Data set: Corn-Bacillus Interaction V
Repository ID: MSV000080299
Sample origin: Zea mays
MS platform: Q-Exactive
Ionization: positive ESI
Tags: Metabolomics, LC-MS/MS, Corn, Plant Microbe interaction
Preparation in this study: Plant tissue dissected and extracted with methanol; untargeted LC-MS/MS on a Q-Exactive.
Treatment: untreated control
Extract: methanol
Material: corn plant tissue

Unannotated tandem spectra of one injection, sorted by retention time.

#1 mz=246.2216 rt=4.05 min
(124.087, 82)
(125.091, 4)
(148.089, 3)
(165.116, 2)
(176.144, 15)
(177.149, 2)
(246.221, 100)

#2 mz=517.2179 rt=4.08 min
(134.982, 5)
(137.060, 9)
(277.179, 4)
(349.199, 10)
(350.203, 3)
(405.150, 3)
(405.225, 100)
(406.228, 25)
(407.232, 3)
(423.237, 3)
(517.217, 18)

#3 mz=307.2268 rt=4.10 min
(79.055, 39)
(81.070, 68)
(83.086, 68)
(87.044, 100)
(91.055, 33)
(93.071, 38)
(95.087, 40)
(97.101, 98)
(105.070, 46)
(107.086, 62)
(109.066, 29)
(109.101, 55)
(119.087, 41)
(121.103, 26)
(123.081, 24)
(125.098, 67)
(131.087, 34)
(133.101, 47)
(135.118, 26)
(137.062, 30)
(145.103, 27)
(147.118, 33)
(173.118, 50)
(186.971, 36)
(187.135, 24)
(267.100, 36)
(275.200, 60)
(291.199, 27)

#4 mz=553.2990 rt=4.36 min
(87.073, 1)
(105.071, 2)
(119.087, 1)
(184.076, 13)
(237.165, 1)
(237.905, 2)
(308.712, 1)
(331.104, 2)
(350.897, 2)
(375.433, 1)
(436.469, 1)
(474.978, 1)
(483.224, 2)
(553.298, 100)

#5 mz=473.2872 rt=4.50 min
(81.070, 3)
(93.071, 3)
(95.049, 2)
(105.070, 4)
(119.086, 3)
(121.065, 4)
(121.102, 3)
(124.017, 3)
(148.998, 53)
(329.210, 3)
(347.220, 100)
(348.222, 25)
(386.270, 4)
(404.281, 2)
(414.302, 3)

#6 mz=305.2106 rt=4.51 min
(79.054, 52)
(81.070, 70)
(83.086, 26)
(90.978, 27)
(91.055, 34)
(93.070, 36)
(95.086, 52)
(97.101, 36)
(105.070, 51)
(107.050, 25)
(107.086, 62)
(109.066, 40)
(109.103, 29)
(113.060, 36)
(119.086, 63)
(123.082, 41)
(125.096, 48)
(131.087, 30)
(133.101, 42)
(135.081, 43)
(145.103, 34)
(157.103, 29)
(159.081, 76)
(171.119, 26)
(204.105, 31)
(233.158, 29)
(271.173, 38)
(289.179, 100)

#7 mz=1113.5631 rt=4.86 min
(184.074, 21)
(518.330, 3)
(537.301, 11)
(538.311, 2)
(699.357, 100)
(700.361, 38)
(701.378, 5)

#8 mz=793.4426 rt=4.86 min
(379.246, 13)
(380.250, 4)
(437.194, 100)
(438.197, 28)
(439.208, 2)

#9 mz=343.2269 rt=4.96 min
(81.070, 30)
(91.054, 17)
(93.070, 70)
(95.049, 64)
(95.086, 49)
(97.065, 27)
(105.070, 61)
(107.086, 58)
(109.066, 16)
(117.070, 25)
(119.087, 33)
(121.065, 20)
(121.101, 28)
(123.081, 26)
(133.101, 24)
(135.080, 33)
(135.119, 19)
(145.101, 100)
(147.117, 15)
(151.076, 51)
(157.101, 19)
(159.117, 19)
(163.112, 71)
(165.091, 28)
(171.117, 15)
(189.127, 15)
(203.143, 18)
(221.154, 30)

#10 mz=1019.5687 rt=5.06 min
(195.003, 31)
(311.257, 4)
(505.254, 10)
(506.257, 3)
(537.304, 100)
(538.307, 33)
(539.309, 4)

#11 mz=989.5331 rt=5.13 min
(83.086, 2)
(95.086, 3)
(176.992, 11)
(195.003, 100)
(311.258, 6)
(313.273, 18)
(413.207, 3)
(505.254, 33)
(506.257, 10)
(507.269, 27)
(508.273, 3)

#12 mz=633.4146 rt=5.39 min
(81.071, 57)
(93.071, 54)
(95.050, 47)
(95.087, 56)
(105.071, 56)
(107.087, 64)
(109.066, 31)
(109.103, 39)
(119.087, 62)
(121.103, 56)
(123.082, 34)
(125.062, 38)
(131.088, 37)
(133.103, 51)
(135.119, 30)
(143.088, 30)
(145.103, 59)
(151.078, 52)
(157.104, 39)
(159.119, 36)
(163.114, 87)
(165.094, 45)
(171.120, 30)
(181.125, 100)
(221.158, 82)
(393.279, 32)
(493.389, 64)
(633.419, 43)

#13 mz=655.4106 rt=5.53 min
(109.026, 2)
(193.084, 2)
(329.209, 2)
(331.188, 20)
(332.190, 4)
(333.206, 2)
(334.165, 3)
(347.220, 24)
(348.223, 5)
(352.182, 2)
(363.216, 2)
(433.233, 4)
(447.251, 4)
(491.278, 4)
(505.294, 3)
(539.312, 11)
(540.315, 4)
(549.321, 3)
(563.333, 3)
(595.254, 9)
(596.258, 4)
(597.355, 15)
(598.359, 8)
(613.266, 8)
(614.269, 3)
(637.392, 3)
(638.396, 2)
(655.412, 100)

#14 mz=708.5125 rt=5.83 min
(102.069, 2)
(117.091, 2)
(305.149, 5)
(317.223, 4)
(327.078, 13)
(328.082, 3)
(361.218, 2)
(383.141, 30)
(384.144, 10)
(389.208, 5)
(439.203, 54)
(440.207, 24)
(441.210, 3)
(495.266, 100)
(496.269, 49)
(497.272, 12)
(551.328, 47)
(552.332, 26)
(553.336, 6)
(607.391, 41)
(608.395, 27)
(609.399, 8)
(649.475, 2)
(663.454, 30)
(664.458, 22)
(665.460, 6)

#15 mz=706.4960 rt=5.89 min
(327.078, 12)
(383.141, 32)
(384.144, 6)
(439.203, 56)
(440.207, 13)
(495.266, 100)
(496.269, 26)
(497.273, 3)
(551.328, 48)
(552.332, 15)
(553.334, 2)
(607.391, 49)
(608.394, 17)
(609.398, 3)
(663.454, 33)
(664.457, 12)
(665.462, 2)

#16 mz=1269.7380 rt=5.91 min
(460.224, 2)
(461.232, 4)
(547.270, 23)
(548.273, 9)
(607.292, 100)
(608.295, 40)
(609.297, 4)

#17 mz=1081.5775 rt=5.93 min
(461.241, 3)
(478.217, 3)
(547.270, 23)
(548.273, 9)
(607.153, 3)
(607.292, 100)
(608.295, 47)
(609.295, 6)

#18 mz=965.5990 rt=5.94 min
(89.061, 11)
(102.068, 9)
(117.092, 10)
(146.096, 10)
(372.172, 42)
(373.182, 13)
(376.171, 9)
(390.181, 54)
(391.186, 17)
(404.197, 100)
(405.201, 34)
(501.216, 10)
(502.221, 11)
(503.231, 12)
(545.227, 10)
(546.228, 7)
(547.232, 17)
(595.260, 8)
(605.246, 8)
(622.238, 16)
(623.251, 42)
(624.255, 16)
(637.263, 21)
(638.281, 12)
(654.281, 9)
(655.277, 19)
(901.552, 22)
(902.567, 14)

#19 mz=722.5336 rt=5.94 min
(124.082, 6)
(137.062, 10)
(231.153, 11)
(249.159, 17)
(256.208, 5)
(261.140, 11)
(277.158, 34)
(277.179, 7)
(288.199, 12)
(295.169, 14)
(297.200, 8)
(299.214, 5)
(301.147, 10)
(305.154, 12)
(315.206, 23)
(334.204, 5)
(343.201, 49)
(344.210, 12)
(361.213, 100)
(362.217, 30)
(379.223, 50)
(380.233, 12)
(439.256, 5)
(491.357, 13)
(495.274, 14)
(551.379, 20)
(663.497, 45)
(664.509, 14)

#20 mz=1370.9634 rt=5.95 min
(327.084, 4)
(383.141, 21)
(384.144, 5)
(439.203, 48)
(440.207, 14)
(495.266, 100)
(496.269, 32)
(497.280, 3)
(551.328, 48)
(552.331, 17)
(607.391, 50)
(608.395, 21)
(609.406, 4)
(663.454, 71)
(664.458, 38)
(665.454, 6)
(708.512, 7)
(709.526, 3)

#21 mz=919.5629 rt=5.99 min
(293.134, 13)
(519.242, 18)
(521.216, 43)
(522.219, 20)
(536.241, 25)
(537.250, 24)
(539.232, 19)
(540.245, 13)
(547.236, 28)
(549.225, 13)
(551.266, 89)
(552.271, 28)
(563.241, 16)
(564.246, 13)
(565.246, 48)
(566.254, 17)
(593.222, 18)
(595.257, 31)
(596.272, 17)
(597.260, 13)
(609.235, 46)
(610.252, 17)
(623.265, 16)
(640.250, 21)
(641.261, 100)
(642.265, 42)
(643.287, 14)
(919.573, 13)

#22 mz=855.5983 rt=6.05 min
(184.073, 8)
(268.169, 11)
(269.156, 5)
(286.181, 12)
(287.165, 3)
(296.165, 16)
(305.180, 5)
(314.175, 44)
(315.184, 8)
(316.194, 2)
(324.166, 5)
(332.185, 40)
(333.193, 7)
(342.171, 13)
(343.178, 2)
(360.181, 38)
(361.190, 7)
(378.147, 3)
(378.191, 100)
(379.195, 25)
(396.209, 7)
(420.209, 7)
(421.211, 3)
(434.254, 12)
(435.266, 5)
(447.351, 4)
(452.265, 15)
(494.285, 5)

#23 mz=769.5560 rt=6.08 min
(102.068, 5)
(117.091, 5)
(215.145, 6)
(242.154, 30)
(243.141, 12)
(243.161, 5)
(244.173, 5)
(260.165, 24)
(261.152, 7)
(261.176, 4)
(270.149, 28)
(271.154, 5)
(272.164, 4)
(288.159, 44)
(289.168, 7)
(298.144, 6)
(306.170, 30)
(307.181, 5)
(316.154, 23)
(317.158, 6)
(334.165, 91)
(335.168, 19)
(352.176, 100)
(353.179, 23)
(390.228, 5)
(408.239, 29)
(409.242, 10)
(447.349, 5)

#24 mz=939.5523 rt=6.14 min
(87.045, 2)
(89.061, 5)
(95.086, 2)
(102.069, 4)
(117.091, 7)
(146.095, 2)
(497.182, 14)
(498.185, 9)
(527.204, 15)
(556.196, 87)
(557.198, 51)
(558.197, 15)
(569.215, 7)
(570.217, 6)
(581.248, 4)
(587.230, 2)
(597.212, 6)
(598.202, 3)
(601.236, 3)
(602.243, 2)
(603.234, 2)
(629.225, 100)
(630.228, 52)
(631.228, 17)
(661.250, 18)
(662.255, 11)
(663.244, 8)

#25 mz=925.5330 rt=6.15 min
(83.086, 2)
(95.086, 3)
(102.068, 3)
(107.087, 3)
(117.092, 3)
(121.102, 2)
(159.119, 3)
(283.144, 10)
(357.113, 2)
(406.192, 7)
(497.182, 17)
(498.184, 10)
(525.223, 3)
(526.225, 2)
(556.196, 100)
(557.199, 54)
(558.197, 15)
(569.219, 7)
(570.224, 2)
(574.210, 2)
(587.219, 3)
(597.240, 9)
(598.233, 2)
(629.224, 71)
(630.227, 45)
(631.227, 14)
(646.244, 6)
(647.261, 6)

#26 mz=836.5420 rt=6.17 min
(83.086, 4)
(97.102, 3)
(327.140, 5)
(335.264, 6)
(343.129, 14)
(371.131, 6)
(390.187, 2)
(403.102, 4)
(403.150, 100)
(404.154, 20)
(416.168, 8)
(418.180, 3)
(434.172, 9)
(444.161, 5)
(462.166, 64)
(463.171, 16)
(476.189, 2)
(490.167, 3)
(494.193, 71)
(495.197, 18)
(526.227, 6)
(527.231, 2)
(681.451, 12)
(682.465, 7)

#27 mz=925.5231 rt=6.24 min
(83.086, 5)
(97.102, 3)
(107.086, 2)
(117.092, 3)
(283.149, 7)
(334.155, 32)
(335.165, 9)
(357.114, 7)
(385.107, 2)
(406.190, 3)
(449.165, 7)
(497.183, 13)
(498.196, 8)
(525.219, 3)
(526.227, 5)
(556.196, 100)
(557.198, 49)
(558.197, 15)
(569.218, 8)
(573.206, 3)
(574.214, 3)
(587.225, 7)
(597.229, 7)
(629.225, 83)
(630.227, 46)
(631.228, 13)
(647.272, 16)
(648.272, 8)

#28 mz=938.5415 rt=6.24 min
(469.187, 6)
(470.190, 3)
(497.180, 3)
(513.177, 15)
(514.179, 7)
(515.178, 2)
(525.214, 32)
(526.216, 16)
(527.203, 7)
(528.197, 3)
(555.188, 20)
(556.194, 24)
(557.195, 8)
(569.203, 2)
(586.206, 4)
(587.210, 3)
(601.230, 100)
(602.233, 53)
(603.231, 17)
(628.217, 7)
(629.224, 18)
(630.225, 6)
(660.244, 5)
(661.249, 5)
(879.527, 3)
(880.531, 3)

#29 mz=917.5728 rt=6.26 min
(465.229, 28)
(466.231, 11)
(480.249, 15)
(503.245, 100)
(504.248, 39)
(521.256, 37)
(522.257, 14)
(547.234, 33)
(548.239, 13)
(551.264, 11)
(552.273, 43)
(553.278, 14)
(565.245, 75)
(566.246, 31)
(579.261, 90)
(580.264, 49)
(581.261, 27)
(599.249, 18)
(606.250, 22)
(607.255, 63)
(608.260, 24)
(639.284, 92)
(640.287, 42)
(641.280, 13)
(859.539, 18)
(885.554, 66)
(886.554, 46)
(917.578, 48)

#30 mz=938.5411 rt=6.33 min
(469.187, 5)
(513.177, 13)
(514.179, 5)
(525.213, 29)
(526.216, 14)
(527.203, 6)
(528.196, 2)
(543.223, 3)
(555.188, 20)
(556.192, 18)
(557.192, 5)
(574.244, 3)
(586.206, 4)
(601.230, 100)
(602.232, 52)
(603.231, 16)
(628.217, 6)
(629.224, 17)
(630.225, 5)
(660.243, 4)
(661.247, 4)
(879.524, 3)
(880.531, 3)

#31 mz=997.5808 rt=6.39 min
(97.102, 2)
(108.082, 3)
(117.092, 2)
(133.087, 2)
(146.061, 2)
(162.055, 19)
(225.105, 8)
(225.141, 3)
(253.101, 50)
(253.137, 33)
(254.104, 7)
(254.140, 3)
(279.117, 2)
(281.100, 6)
(281.128, 100)
(282.132, 15)
(284.119, 3)
(297.128, 6)
(299.138, 27)
(340.196, 2)
(358.206, 5)
(404.206, 13)
(422.224, 3)
(464.235, 3)
(623.259, 3)
(641.275, 6)
(654.238, 3)
(686.264, 3)

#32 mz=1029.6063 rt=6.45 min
(83.086, 5)
(97.102, 6)
(134.983, 16)
(162.057, 13)
(178.051, 7)
(194.083, 5)
(253.097, 20)
(253.137, 9)
(269.095, 4)
(279.114, 4)
(281.128, 49)
(282.136, 9)
(283.111, 17)
(283.145, 7)
(284.114, 5)
(297.126, 6)
(299.111, 4)
(299.143, 14)
(311.138, 100)
(312.141, 23)
(325.086, 4)
(347.224, 10)
(411.135, 5)
(459.218, 13)
(593.468, 12)
(594.469, 4)
(669.258, 8)
(687.276, 11)

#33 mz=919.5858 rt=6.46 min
(503.245, 8)
(504.248, 6)
(507.241, 14)
(508.247, 7)
(509.253, 5)
(511.234, 7)
(535.234, 10)
(536.238, 6)
(539.244, 4)
(552.272, 5)
(565.244, 10)
(566.250, 8)
(567.260, 8)
(571.256, 9)
(581.277, 75)
(582.280, 32)
(583.291, 4)
(594.248, 7)
(595.253, 13)
(596.272, 4)
(609.272, 29)
(610.276, 12)
(623.250, 7)
(640.290, 29)
(641.297, 100)
(642.300, 41)
(643.322, 5)
(919.594, 69)

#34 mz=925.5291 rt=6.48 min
(95.086, 2)
(117.092, 8)
(279.080, 3)
(285.015, 2)
(334.162, 7)
(357.114, 7)
(385.110, 7)
(449.166, 11)
(497.182, 15)
(498.193, 12)
(525.949, 2)
(552.193, 2)
(556.196, 100)
(557.198, 56)
(558.209, 11)
(569.214, 7)
(570.213, 7)
(574.220, 3)
(587.225, 3)
(597.219, 7)
(598.215, 2)
(629.225, 81)
(630.228, 45)
(631.226, 17)
(647.256, 12)
(648.253, 3)
(727.464, 3)
(885.445, 2)

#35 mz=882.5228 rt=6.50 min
(117.092, 5)
(334.154, 17)
(335.163, 9)
(359.105, 3)
(436.172, 6)
(464.158, 26)
(465.170, 7)
(468.198, 3)
(480.162, 8)
(496.184, 20)
(497.193, 5)
(508.148, 58)
(509.152, 18)
(512.185, 4)
(531.241, 4)
(540.174, 47)
(541.176, 12)
(572.114, 3)
(572.200, 100)
(573.204, 37)
(574.220, 3)
(591.270, 8)
(592.277, 8)
(603.260, 3)
(604.227, 21)
(605.237, 13)
(850.510, 6)
(882.520, 13)

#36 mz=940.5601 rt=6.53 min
(85.029, 5)
(97.029, 4)
(102.069, 5)
(434.189, 5)
(497.180, 15)
(498.183, 13)
(499.186, 6)
(524.180, 6)
(556.195, 100)
(557.198, 89)
(558.196, 49)
(559.197, 7)
(569.204, 10)
(570.204, 9)
(602.233, 8)
(603.229, 7)
(629.224, 71)
(630.227, 67)
(631.225, 40)
(632.229, 8)
(660.376, 6)
(661.264, 14)
(661.378, 8)
(662.266, 16)
(663.256, 12)
(682.364, 7)
(683.352, 14)
(777.549, 5)

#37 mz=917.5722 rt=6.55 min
(89.060, 7)
(102.069, 7)
(117.091, 12)
(146.095, 3)
(190.121, 5)
(447.354, 3)
(458.177, 6)
(503.246, 17)
(523.246, 3)
(547.243, 7)
(548.242, 3)
(551.265, 100)
(552.270, 61)
(553.277, 13)
(565.244, 20)
(571.262, 5)
(579.269, 9)
(580.267, 3)
(581.282, 8)
(606.250, 3)
(607.257, 13)
(609.259, 6)
(623.259, 6)
(639.284, 26)
(640.289, 17)
(641.299, 13)
(885.574, 7)
(886.567, 5)

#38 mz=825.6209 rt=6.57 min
(80.055, 3)
(89.061, 3)
(102.069, 3)
(117.091, 6)
(124.082, 4)
(133.087, 3)
(242.154, 17)
(243.141, 4)
(244.174, 4)
(260.164, 14)
(261.152, 4)
(270.148, 14)
(272.169, 3)
(288.159, 26)
(289.167, 4)
(298.149, 4)
(306.170, 22)
(307.177, 4)
(316.154, 14)
(317.163, 3)
(334.165, 72)
(335.168, 14)
(352.134, 5)
(352.176, 100)
(353.179, 19)
(447.356, 4)
(464.308, 4)
(477.328, 3)

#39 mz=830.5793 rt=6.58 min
(102.067, 12)
(117.091, 13)
(124.082, 9)
(146.096, 10)
(151.077, 11)
(197.084, 15)
(242.154, 13)
(270.149, 16)
(288.158, 19)
(297.137, 10)
(306.168, 15)
(316.159, 10)
(334.165, 23)
(352.176, 12)
(355.076, 9)
(434.179, 8)
(447.355, 9)
(486.292, 9)
(490.171, 9)
(494.192, 15)
(504.175, 16)
(522.197, 9)
(554.212, 17)
(598.420, 10)
(658.441, 9)
(770.554, 21)
(771.560, 13)
(830.576, 100)

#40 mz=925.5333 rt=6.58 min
(81.070, 4)
(83.086, 4)
(91.058, 3)
(93.070, 3)
(95.087, 4)
(117.092, 3)
(133.087, 3)
(137.060, 19)
(147.118, 3)
(277.180, 15)
(295.196, 9)
(497.181, 17)
(498.192, 8)
(556.196, 100)
(557.198, 47)
(558.194, 15)
(569.213, 8)
(597.213, 3)
(597.492, 7)
(611.440, 4)
(613.453, 3)
(629.224, 81)
(630.227, 41)
(631.235, 11)
(647.263, 4)
(648.289, 3)
(649.232, 3)
(820.637, 3)

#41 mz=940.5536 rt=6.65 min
(89.061, 3)
(117.092, 5)
(133.087, 2)
(311.115, 4)
(497.181, 18)
(498.182, 14)
(499.180, 7)
(556.195, 100)
(557.119, 4)
(557.198, 89)
(558.196, 49)
(559.197, 11)
(569.217, 6)
(570.204, 7)
(571.216, 5)
(597.210, 4)
(598.217, 4)
(629.225, 67)
(630.227, 72)
(631.226, 44)
(632.241, 6)
(661.267, 14)
(661.381, 5)
(662.255, 12)
(663.248, 9)
(664.258, 2)
(682.361, 4)
(683.349, 6)

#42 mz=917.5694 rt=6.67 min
(87.045, 4)
(102.069, 5)
(117.091, 7)
(133.087, 4)
(479.243, 8)
(480.258, 4)
(493.271, 4)
(501.234, 3)
(503.245, 9)
(519.246, 4)
(537.252, 8)
(538.260, 3)
(547.245, 5)
(549.256, 4)
(551.266, 100)
(552.270, 65)
(553.275, 14)
(561.228, 5)
(565.247, 8)
(579.267, 5)
(607.255, 10)
(608.267, 4)
(621.236, 6)
(623.263, 4)
(639.281, 22)
(640.290, 11)
(641.295, 11)
(917.577, 10)

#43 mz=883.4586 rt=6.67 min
(83.086, 2)
(87.045, 2)
(89.060, 3)
(95.086, 2)
(97.102, 2)
(102.068, 2)
(109.102, 2)
(117.092, 6)
(133.087, 3)
(146.095, 3)
(168.956, 2)
(175.134, 2)
(182.972, 3)
(198.968, 7)
(270.985, 29)
(286.984, 5)
(289.000, 9)
(323.201, 19)
(329.028, 49)
(519.247, 6)
(547.233, 35)
(579.268, 3)
(605.237, 100)
(606.241, 35)
(607.254, 42)
(883.461, 96)

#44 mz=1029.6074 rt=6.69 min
(97.102, 4)
(108.082, 5)
(146.062, 5)
(162.055, 25)
(164.073, 2)
(180.104, 3)
(210.117, 3)
(225.106, 8)
(238.112, 4)
(253.101, 47)
(253.137, 31)
(254.104, 6)
(254.141, 5)
(269.097, 2)
(269.130, 4)
(281.100, 6)
(281.128, 100)
(282.132, 17)
(284.120, 5)
(297.127, 2)
(299.139, 28)
(300.147, 5)
(311.107, 2)
(311.141, 2)
(383.093, 2)
(641.275, 5)
(669.265, 2)

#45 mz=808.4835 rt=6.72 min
(80.055, 7)
(87.045, 4)
(89.061, 9)
(102.068, 15)
(117.092, 16)
(121.102, 2)
(124.082, 4)
(133.087, 9)
(135.117, 2)
(146.096, 8)
(146.983, 2)
(175.135, 4)
(177.114, 4)
(190.122, 4)
(362.130, 2)
(426.183, 5)
(454.178, 3)
(470.175, 12)
(480.155, 3)
(498.163, 35)
(499.178, 10)
(530.190, 100)
(531.194, 41)
(532.201, 3)
(612.418, 2)
(808.478, 14)

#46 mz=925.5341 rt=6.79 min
(89.061, 3)
(95.086, 5)
(109.102, 3)
(117.092, 3)
(323.117, 3)
(334.168, 3)
(362.164, 3)
(363.169, 2)
(380.176, 2)
(497.183, 16)
(498.195, 6)
(524.171, 2)
(556.196, 100)
(557.198, 55)
(558.199, 15)
(569.219, 7)
(570.214, 5)
(571.232, 3)
(575.218, 2)
(587.228, 7)
(597.215, 3)
(615.245, 3)
(629.225, 75)
(630.226, 47)
(631.223, 13)
(647.250, 9)
(648.238, 4)
(649.231, 3)

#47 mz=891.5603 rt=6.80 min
(243.112, 8)
(267.116, 3)
(269.128, 5)
(287.138, 6)
(295.107, 8)
(327.134, 6)
(418.184, 4)
(432.200, 4)
(479.217, 4)
(480.225, 4)
(490.211, 4)
(508.224, 5)
(535.235, 18)
(536.238, 7)
(539.237, 6)
(540.248, 6)
(552.274, 4)
(553.244, 47)
(554.249, 18)
(563.230, 6)
(581.240, 100)
(582.242, 45)
(583.251, 6)
(611.283, 4)
(612.257, 15)
(613.266, 63)
(614.269, 23)
(615.282, 4)

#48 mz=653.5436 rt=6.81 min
(107.049, 5)
(121.065, 2)
(150.091, 3)
(163.112, 9)
(165.127, 6)
(168.102, 4)
(190.123, 14)
(191.126, 2)
(192.138, 30)
(193.142, 4)
(218.118, 6)
(236.128, 10)
(238.144, 2)
(264.123, 100)
(265.126, 19)
(282.133, 85)
(283.137, 16)
(447.346, 4)

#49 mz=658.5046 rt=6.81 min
(80.055, 1)
(81.071, 1)
(112.037, 1)
(153.093, 1)
(181.089, 1)
(209.083, 1)
(212.767, 1)
(227.091, 7)
(269.106, 1)
(304.119, 1)
(322.131, 3)
(336.290, 1)
(375.013, 1)
(416.247, 2)
(434.250, 11)
(435.261, 2)
(546.376, 19)
(547.381, 7)
(548.392, 1)
(658.502, 100)

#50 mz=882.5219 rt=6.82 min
(81.071, 5)
(93.071, 3)
(102.068, 5)
(117.092, 4)
(124.081, 4)
(270.989, 9)
(323.200, 6)
(329.026, 24)
(459.223, 8)
(460.232, 15)
(461.238, 10)
(462.245, 4)
(508.156, 13)
(533.255, 100)
(534.257, 66)
(535.271, 14)
(540.181, 9)
(572.213, 10)
(573.216, 5)
(592.269, 27)
(593.275, 85)
(594.278, 60)
(595.292, 15)
(605.237, 52)
(606.251, 12)
(863.527, 9)
(864.533, 11)
(882.525, 32)

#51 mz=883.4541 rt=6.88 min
(81.070, 4)
(87.045, 2)
(95.086, 2)
(102.068, 2)
(109.102, 3)
(117.092, 3)
(133.087, 2)
(146.096, 2)
(177.057, 7)
(198.968, 6)
(228.977, 2)
(270.986, 22)
(286.984, 3)
(289.002, 6)
(323.195, 15)
(329.028, 39)
(330.037, 2)
(503.308, 2)
(534.268, 5)
(535.265, 2)
(542.199, 7)
(547.243, 8)
(593.285, 5)
(594.287, 6)
(605.237, 80)
(606.242, 26)
(607.253, 22)
(883.460, 100)
